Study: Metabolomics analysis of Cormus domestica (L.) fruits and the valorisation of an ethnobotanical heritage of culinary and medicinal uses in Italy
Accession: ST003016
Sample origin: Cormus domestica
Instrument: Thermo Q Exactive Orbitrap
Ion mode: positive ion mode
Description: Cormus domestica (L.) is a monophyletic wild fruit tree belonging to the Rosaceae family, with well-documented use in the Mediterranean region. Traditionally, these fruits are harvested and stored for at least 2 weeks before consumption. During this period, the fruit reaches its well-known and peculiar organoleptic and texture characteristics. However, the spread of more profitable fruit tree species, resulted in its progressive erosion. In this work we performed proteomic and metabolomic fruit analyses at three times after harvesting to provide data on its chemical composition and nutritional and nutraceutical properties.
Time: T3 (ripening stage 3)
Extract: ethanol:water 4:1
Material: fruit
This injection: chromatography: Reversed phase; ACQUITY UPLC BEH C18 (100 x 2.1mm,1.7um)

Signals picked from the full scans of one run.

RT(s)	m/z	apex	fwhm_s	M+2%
309	201.112	1.4e6	3	-
309	390.236	1.1e6	3	-
309	481.261	3.8e6	2	-
309	162.991	1.7e6	202	-
310	294.191	5.9e6	3	-
310	476.306	3.5e6	2	-
310	266.160	1.7e6	3	-
310	143.034	1.5e6	4	-
310	287.089	1.0e6	3	-
310	495.241	1.9e6	2	-
310	457.110	1.8e6	3	-
310	509.220	1.8e6	3	-
310	273.076	1.8e6	3	-
310	490.285	1.5e6	2	-
310	504.265	1.2e6	3	-
310	279.170	1.2e6	3	-
310	299.183	1.0e6	4	-
311	169.086	3.6e6	8	-
311	309.131	2.1e6	5	-
311	517.225	1.9e6	3	-
311	297.131	1.8e6	4	-
311	419.225	1.0e6	3	-
312	253.104	1.5e6	6	-
312	411.199	1.2e6	5	-
312	579.171	1.2e6	3	-
312	389.217	9.8e5	3	-
312	227.128	3.5e6	3	-
312	141.091	2.2e6	55	-
312	209.153	1.2e6	5	-
312	520.347	1.2e6	3	-
313	167.107	6.7e6	3	-
313	364.196	3.3e6	3	-
313	249.110	3.0e6	4	-
313	121.101	2.2e6	4	-
313	127.075	1.4e6	6	-
313	202.144	1.2e6	3	-
313	171.138	9.3e5	11	-
313	255.156	2.0e6	4	-
313	272.185	1.0e6	4	-
313	575.210	9.3e5	2	-
314	172.133	1.1e6	13	-
314	131.034	1.0e6	3	-
314	435.090	1.1e6	3	-
315	357.152	1.1e6	4	-
315	461.199	1.1e6	3	-
315	109.101	6.1e6	3	-
315	213.109	3.6e6	3	-
315	127.112	2.2e6	4	-
315	324.202	1.1e6	3	-
315	290.196	6.1e6	4	-
316	267.120	8.8e6	5	-
316	127.075	1.6e6	3	-
316	285.131	4.8e6	3	-
316	262.165	2.3e6	6	-
316	345.152	1.6e6	4	-
316	279.170	1.4e6	3	-
316	337.162	1.1e6	3	-
316	419.225	1.1e6	3	-
316	143.034	1.4e6	4	-
317	253.104	1.7e6	3	-
317	143.034	1.4e6	2	-
318	197.117	3.4e6	3	-
318	219.099	2.1e6	3	-
318	181.083	1.7e6	5	-
318	281.099	9.3e5	4	-
318	523.346	1.7e6	3	-
318	295.152	1.5e6	4	-
318	491.320	1.3e6	3	-
318	313.162	7.8e6	3	-
318	261.110	1.0e6	6	-
318	265.105	1.9e6	3	-
318	213.146	1.6e6	5	-
318	473.178	1.0e6	3	-
318	284.186	9.4e5	5	-
319	211.130	2.3e6	4	-
319	225.112	1.5e6	3	-
319	371.167	1.0e6	2	-
320	435.090	6.9e6	3	-
320	163.039	4.0e6	3	-
320	131.034	3.9e6	3	-
320	215.055	2.5e6	3	-
320	233.065	1.4e6	3	-
320	251.055	1.3e6	3	-
320	195.065	1.4e6	3	-
320	359.763	1.1e6	2	-
320	430.134	3.2e6	3	-
320	219.102	1.0e6	3	-
321	348.773	2.2e6	3	-
321	498.401	7.0e6	3	5
321	369.152	3.4e6	3	-
321	143.034	1.5e6	3	-
321	181.029	1.0e6	174	-
321	470.370	3.1e6	3	-
321	491.299	1.2e6	3	-
321	246.149	1.2e6	3	-
322	520.333	2.8e6	2	-
322	525.288	2.8e6	2	-
322	239.089	2.0e6	3	-
322	232.154	2.8e6	3	-
322	181.122	1.4e6	11	-
322	227.175	1.1e6	2	-
322	539.267	1.1e6	3	-
322	215.128	1.1e6	4	-
322	157.086	1.1e6	4	-
322	534.312	1.1e6	3	-
323	260.186	2.2e6	4	-
323	197.078	1.8e6	4	-
323	553.246	1.1e6	2	-
323	195.062	1.3e6	3	-
323	171.102	1.1e6	10	-
323	337.162	1.2e6	3	-
323	357.152	1.1e6	3	-
323	127.075	9.3e5	3	-
324	285.131	3.1e6	3	-
324	503.209	1.1e6	3	-
324	267.120	2.5e6	3	-
324	343.136	2.0e6	3	-
324	211.094	1.4e6	7	-
324	311.146	2.3e6	3	-
324	221.114	1.6e6	5	-
324	290.196	1.3e6	3	-
326	399.199	6.5e6	3	-
326	377.217	1.6e6	3	-
326	215.164	1.1e6	3	-
326	292.723	3.5e6	3	-
326	584.438	2.8e6	3	-
326	281.099	2.2e6	3	-
326	297.131	1.0e6	6	-
327	143.034	1.4e6	6	-
327	352.233	1.2e6	3	-
327	329.157	8.8e6	4	-
327	345.131	1.1e6	3	-
327	209.114	6.0e6	4	-
327	246.170	3.3e6	3	-
327	187.133	2.2e6	3	-
327	211.133	1.4e6	5	-
327	193.122	1.3e6	5	-
327	274.201	3.2e6	4	-
327	229.143	2.7e6	4	-
327	453.173	1.5e6	3	-
327	257.172	1.4e6	3	-
328	371.167	4.4e6	3	-
328	327.141	1.3e6	9	-
328	369.152	2.1e6	3	-
328	411.199	9.6e5	7	-
329	143.034	1.4e6	8	-
330	268.041	2.5e6	3	-
330	951.179	2.5e6	3	15
330	269.136	1.7e6	6	-
330	272.542	1.5e6	4	-
330	339.141	1.4e6	4	-
330	487.215	5.8e6	3	5
330	301.034	1.6e6	3	-
330	205.143	1.7e6	3	-
331	389.178	2.0e6	4	-
331	167.107	1.2e6	5	-
331	260.185	5.2e6	3	-
331	232.154	2.5e6	3	-
331	97.065	1.5e6	4	-
331	197.081	1.2e6	2	-
331	289.164	1.1e6	3	-
331	215.128	1.4e6	3	-
331	207.099	1.2e6	9	-
332	313.162	7.9e6	3	-
332	281.136	1.7e6	7	-
333	345.152	3.5e6	3	-
333	325.057	2.8e6	4	-
333	569.314	2.2e6	2	-
333	334.062	2.1e6	3	-
333	564.359	1.9e6	2	-
333	263.125	1.8e6	3	-
333	286.201	1.7e6	3	-
333	630.134	1.6e6	3	-
333	457.168	1.2e6	2	-
333	70.348	9.7e5	3	-
333	258.170	1.5e6	3	-
333	583.293	9.8e5	2	-
333	599.197	9.2e5	3	-
334	597.272	9.4e5	2	-
334	325.126	1.2e6	4	-
335	135.117	7.5e6	3	-
335	153.127	2.5e6	4	-
335	399.199	1.4e6	4	-
335	243.076	1.3e6	3	-
335	129.091	1.3e6	4	-
335	271.151	2.4e6	4	-
335	235.094	1.2e6	3	-
336	169.086	2.8e6	5	-
336	249.109	2.3e6	3	-
336	211.094	2.2e6	4	-
336	343.172	1.3e6	11	-
336	424.278	1.2e6	2	-
336	143.034	1.3e6	2	-
336	140.068	1.1e6	30	-
336	415.193	9.9e5	4	-
337	257.172	3.0e6	3	-
337	435.128	9.4e5	3	-
337	341.157	5.0e6	7	-
337	263.125	1.7e6	5	-
337	286.201	1.0e6	4	-
